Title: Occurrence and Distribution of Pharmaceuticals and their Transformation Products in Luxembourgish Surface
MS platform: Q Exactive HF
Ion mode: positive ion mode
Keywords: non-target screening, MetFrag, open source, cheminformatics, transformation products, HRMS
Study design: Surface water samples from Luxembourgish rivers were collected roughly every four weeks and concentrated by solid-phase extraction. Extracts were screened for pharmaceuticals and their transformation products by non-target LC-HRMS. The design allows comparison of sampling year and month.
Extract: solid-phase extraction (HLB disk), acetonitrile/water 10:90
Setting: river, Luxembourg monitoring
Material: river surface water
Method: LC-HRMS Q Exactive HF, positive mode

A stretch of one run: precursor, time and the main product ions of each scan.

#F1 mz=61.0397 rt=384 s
s, over 40%: [61.040]
w, up to 10%: [56.082]

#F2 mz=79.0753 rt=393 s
s, over 40%: [63.998]
m, 10 to 40%: [61.011]
w, up to 10%: [62.019	62.990]

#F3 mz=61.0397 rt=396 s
s, over 40%: [61.040]
w, up to 10%: [54.899]

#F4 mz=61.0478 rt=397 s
s, over 40%: [61.040	61.048]
m, 10 to 40%: [61.029]
w, up to 10%: [61.078	61.084]

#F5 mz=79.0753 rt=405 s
s, over 40%: [63.998]
m, 10 to 40%: [61.011]
w, up to 10%: [62.019	62.990]

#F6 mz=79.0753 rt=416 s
s, over 40%: [63.998]
m, 10 to 40%: [61.011]
w, up to 10%: [62.019	62.990]

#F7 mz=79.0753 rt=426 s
s, over 40%: [63.998]
m, 10 to 40%: [61.011]
w, up to 10%: [62.019	62.990]

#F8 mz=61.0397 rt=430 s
s, over 40%: [61.040	61.048]
m, 10 to 40%: [61.029]
w, up to 10%: [61.065	61.084]

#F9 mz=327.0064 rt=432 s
s, over 40%: [98.984]
m, 10 to 40%: [100.076	174.992]
w, up to 10%: [89.059	113.083	116.995	177.008	185.052	206.034	233.036	240.928	294.980	299.011]

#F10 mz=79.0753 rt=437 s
s, over 40%: [63.998]
m, 10 to 40%: [61.011]
w, up to 10%: [62.019	62.990]

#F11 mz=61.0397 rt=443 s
s, over 40%: [61.040	61.048]
m, 10 to 40%: [61.028]
w, up to 10%: [61.065	61.078	61.084]

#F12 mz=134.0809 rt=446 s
s, over 40%: [134.081]
m, 10 to 40%: [57.034	86.060	104.071	116.070]
w, up to 10%: [56.050	74.060	79.054	87.044	87.987	106.065]

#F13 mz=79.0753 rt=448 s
s, over 40%: [63.998]
m, 10 to 40%: [61.011]
w, up to 10%: [62.019	62.990]

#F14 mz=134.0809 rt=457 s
s, over 40%: [134.081]
m, 10 to 40%: [57.034	86.060	104.070	116.070]
w, up to 10%: [56.050	68.049	79.054	87.044	106.065	106.073]

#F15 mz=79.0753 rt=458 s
s, over 40%: [63.998]
m, 10 to 40%: [61.011]
w, up to 10%: [62.019	62.990]

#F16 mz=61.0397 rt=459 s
s, over 40%: [61.040]
w, up to 10%: [52.027]

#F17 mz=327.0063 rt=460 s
s, over 40%: [98.984]
m, 10 to 40%: [174.992]
w, up to 10%: [89.060	100.076	113.083	134.066	210.086	223.968	233.035	294.979	300.272]

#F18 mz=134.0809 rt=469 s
s, over 40%: [134.081]
m, 10 to 40%: [57.034	86.060	104.070	116.070]
w, up to 10%: [56.045	56.050	68.049	69.033	79.054	86.908	88.039	106.065]

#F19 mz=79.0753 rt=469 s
s, over 40%: [63.998]
m, 10 to 40%: [61.011]
w, up to 10%: [62.019	62.990]

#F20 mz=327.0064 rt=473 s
s, over 40%: [98.984]
m, 10 to 40%: [174.992]
w, up to 10%: [89.060	89.118	100.076	116.995	133.086	170.969	185.168	206.033	240.970	266.985	294.981	299.011]

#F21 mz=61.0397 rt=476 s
s, over 40%: [61.040	61.048]
m, 10 to 40%: [61.029	61.084]
w, up to 10%: [60.068	61.065	61.078]

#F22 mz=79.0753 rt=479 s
s, over 40%: [63.998]
m, 10 to 40%: [61.011]
w, up to 10%: [62.019	62.990]

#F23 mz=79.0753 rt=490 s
s, over 40%: [63.998]
m, 10 to 40%: [61.011]
w, up to 10%: [62.019	62.990]

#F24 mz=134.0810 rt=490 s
s, over 40%: [134.081]
m, 10 to 40%: [57.034	86.060	104.071	116.070]
w, up to 10%: [56.050	74.034	79.054	87.044	88.039	106.065]

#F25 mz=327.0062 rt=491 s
s, over 40%: [98.984]
m, 10 to 40%: [174.992]
w, up to 10%: [87.961	89.060	100.076	113.083	208.209	236.975	294.980]

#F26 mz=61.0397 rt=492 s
s, over 40%: [61.040]
w, up to 10%: [51.079	53.899	59.071]

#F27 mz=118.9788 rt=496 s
s, over 40%: [91.054]
m, 10 to 40%: [104.963]
w, up to 10%: [83.963	90.948	105.003]

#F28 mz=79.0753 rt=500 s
s, over 40%: [63.998]
m, 10 to 40%: [61.011]
w, up to 10%: [62.019	62.990]

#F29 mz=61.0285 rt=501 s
s, over 40%: [61.029	61.040	61.048]
m, 10 to 40%: [61.065	61.084]
w, up to 10%: [61.078]

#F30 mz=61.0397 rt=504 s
s, over 40%: [61.029	61.040	61.048]
m, 10 to 40%: [61.065	61.084]
w, up to 10%: [61.078]

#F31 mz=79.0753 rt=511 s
s, over 40%: [63.998]
m, 10 to 40%: [61.011]
w, up to 10%: [62.019	62.990]

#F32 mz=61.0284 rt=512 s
s, over 40%: [61.029]
w, up to 10%: [57.933]

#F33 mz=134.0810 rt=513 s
s, over 40%: [134.081]
m, 10 to 40%: [57.034	86.060	104.070	116.071]
w, up to 10%: [56.050	71.878	74.060	79.054	84.044	106.065]

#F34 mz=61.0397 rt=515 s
s, over 40%: [61.029	61.040	61.048]
m, 10 to 40%: [61.065	61.084]
w, up to 10%: [61.078]

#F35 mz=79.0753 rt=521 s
s, over 40%: [63.998]
m, 10 to 40%: [61.011]
w, up to 10%: [62.019	62.990]

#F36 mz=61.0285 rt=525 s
s, over 40%: [61.028]
w, up to 10%: [53.962]

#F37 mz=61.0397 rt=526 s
s, over 40%: [61.029	61.040	61.048]
m, 10 to 40%: [61.065	61.084]
w, up to 10%: [61.078]

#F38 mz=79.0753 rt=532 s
s, over 40%: [63.998]
m, 10 to 40%: [61.011]
w, up to 10%: [62.019	62.990]

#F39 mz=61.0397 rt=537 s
s, over 40%: [61.040	61.048]
m, 10 to 40%: [61.028	61.065	61.084]

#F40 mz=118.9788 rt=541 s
s, over 40%: [91.054]
m, 10 to 40%: [104.963]
w, up to 10%: [56.034	56.942	72.937	73.990	79.024	90.948	108.958	117.070]

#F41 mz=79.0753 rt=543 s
s, over 40%: [63.998]
m, 10 to 40%: [61.011]
w, up to 10%: [62.019	62.990]

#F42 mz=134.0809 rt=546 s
s, over 40%: [134.081]
m, 10 to 40%: [57.034	86.060	104.071	116.071]
w, up to 10%: [56.050	79.054	87.044	106.065	111.930	119.996]

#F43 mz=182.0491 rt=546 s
s, over 40%: [182.049]
m, 10 to 40%: [90.948	149.961]
w, up to 10%: [71.929	72.937	89.940	102.948	104.963	105.935	107.950	108.958	119.987	122.974	123.945	125.961	150.027	159.013	167.971]

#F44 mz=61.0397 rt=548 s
s, over 40%: [61.040	61.048]
m, 10 to 40%: [61.028	61.065	61.084]
w, up to 10%: [60.085	60.992]

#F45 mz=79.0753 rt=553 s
s, over 40%: [63.998]
m, 10 to 40%: [61.011]
w, up to 10%: [62.019	62.990]

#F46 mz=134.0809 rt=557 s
s, over 40%: [134.081]
m, 10 to 40%: [57.034	86.060	104.071	116.070]
w, up to 10%: [51.896	56.050	68.049	74.917	79.054	101.036	106.065]

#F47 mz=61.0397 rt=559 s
s, over 40%: [61.040	61.048]
m, 10 to 40%: [61.029	61.065	61.084]
w, up to 10%: [61.078]

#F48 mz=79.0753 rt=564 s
s, over 40%: [63.998]
m, 10 to 40%: [61.011]
w, up to 10%: [62.019	62.990]

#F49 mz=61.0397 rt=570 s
s, over 40%: [61.040]
w, up to 10%: [50.929]

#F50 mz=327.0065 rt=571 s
s, over 40%: [98.984]
m, 10 to 40%: [174.992]
w, up to 10%: [54.899	60.916	64.034	100.076	116.994	206.033	242.876]

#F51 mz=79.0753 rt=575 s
s, over 40%: [63.998]
m, 10 to 40%: [61.011]
w, up to 10%: [62.019	62.990]

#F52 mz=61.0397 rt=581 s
s, over 40%: [61.040	61.048]
m, 10 to 40%: [61.029	61.041	61.065	61.084]

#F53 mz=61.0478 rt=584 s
s, over 40%: [61.040	61.048]
m, 10 to 40%: [61.029	61.041	61.065	61.084]
w, up to 10%: [61.078]

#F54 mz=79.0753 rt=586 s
s, over 40%: [63.998]
m, 10 to 40%: [61.011]
w, up to 10%: [62.019	62.990]

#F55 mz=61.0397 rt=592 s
s, over 40%: [61.040]
w, up to 10%: [57.942]

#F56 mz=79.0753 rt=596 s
s, over 40%: [63.998]
m, 10 to 40%: [61.011]
w, up to 10%: [62.019	62.990]

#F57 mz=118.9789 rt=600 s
s, over 40%: [91.054]
m, 10 to 40%: [104.963]
w, up to 10%: [56.942	58.065	62.075	72.937	90.948	108.958	117.070]

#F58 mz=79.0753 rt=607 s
s, over 40%: [63.998]
m, 10 to 40%: [61.011]
w, up to 10%: [62.019	62.990]

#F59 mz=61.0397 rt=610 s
s, over 40%: [61.040	61.048	61.065]
m, 10 to 40%: [61.028	61.084]
w, up to 10%: [61.011	61.078]

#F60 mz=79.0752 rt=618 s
s, over 40%: [63.998]
m, 10 to 40%: [61.011]
w, up to 10%: [62.019	62.990]

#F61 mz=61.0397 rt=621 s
s, over 40%: [61.040]
w, up to 10%: [50.810]

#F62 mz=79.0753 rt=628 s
s, over 40%: [63.998]
m, 10 to 40%: [61.011]
w, up to 10%: [62.019	62.990]

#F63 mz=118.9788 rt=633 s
s, over 40%: [91.054]
m, 10 to 40%: [104.963]
w, up to 10%: [56.942	72.937	74.983	79.054	86.090	90.948	102.947	108.958]

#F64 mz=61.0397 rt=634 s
s, over 40%: [61.040]
w, up to 10%: [53.073]

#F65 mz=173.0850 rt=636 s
s, over 40%: [159.013]
w, up to 10%: [101.060	111.044	116.966	129.055	130.982	144.997	155.070	156.997	173.087]

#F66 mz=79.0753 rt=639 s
s, over 40%: [63.998]
m, 10 to 40%: [61.011]
w, up to 10%: [62.019	62.990]

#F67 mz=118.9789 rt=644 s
s, over 40%: [91.054]
m, 10 to 40%: [104.963]
w, up to 10%: [56.943	60.987	61.891	69.049	74.983	79.054	90.948	108.958	109.115]

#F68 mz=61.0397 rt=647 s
s, over 40%: [61.040	61.048	61.065]
m, 10 to 40%: [61.084]
w, up to 10%: [61.078]

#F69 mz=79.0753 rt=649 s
s, over 40%: [63.998]
m, 10 to 40%: [61.011]
w, up to 10%: [62.019	62.990]

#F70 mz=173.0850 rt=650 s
s, over 40%: [159.013]
m, 10 to 40%: [155.070]
w, up to 10%: [83.049	101.060	111.044	116.966	129.055	130.982	144.997	156.997	173.087]

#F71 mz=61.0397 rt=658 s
s, over 40%: [61.040	61.048	61.065]
m, 10 to 40%: [61.084]
w, up to 10%: [61.011]

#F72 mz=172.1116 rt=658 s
s, over 40%: [158.017	172.112]
w, up to 10%: [68.050	72.044	89.071	90.074	100.075	115.970	129.986	142.086	144.001	154.033	156.001]

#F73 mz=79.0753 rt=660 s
s, over 40%: [63.998]
m, 10 to 40%: [61.011]
w, up to 10%: [62.019	62.990]

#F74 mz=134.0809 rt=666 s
s, over 40%: [134.081]
m, 10 to 40%: [56.050	57.034	86.060	104.071	116.071]
w, up to 10%: [65.076	87.044	88.002	88.039	95.855	106.065	106.073]
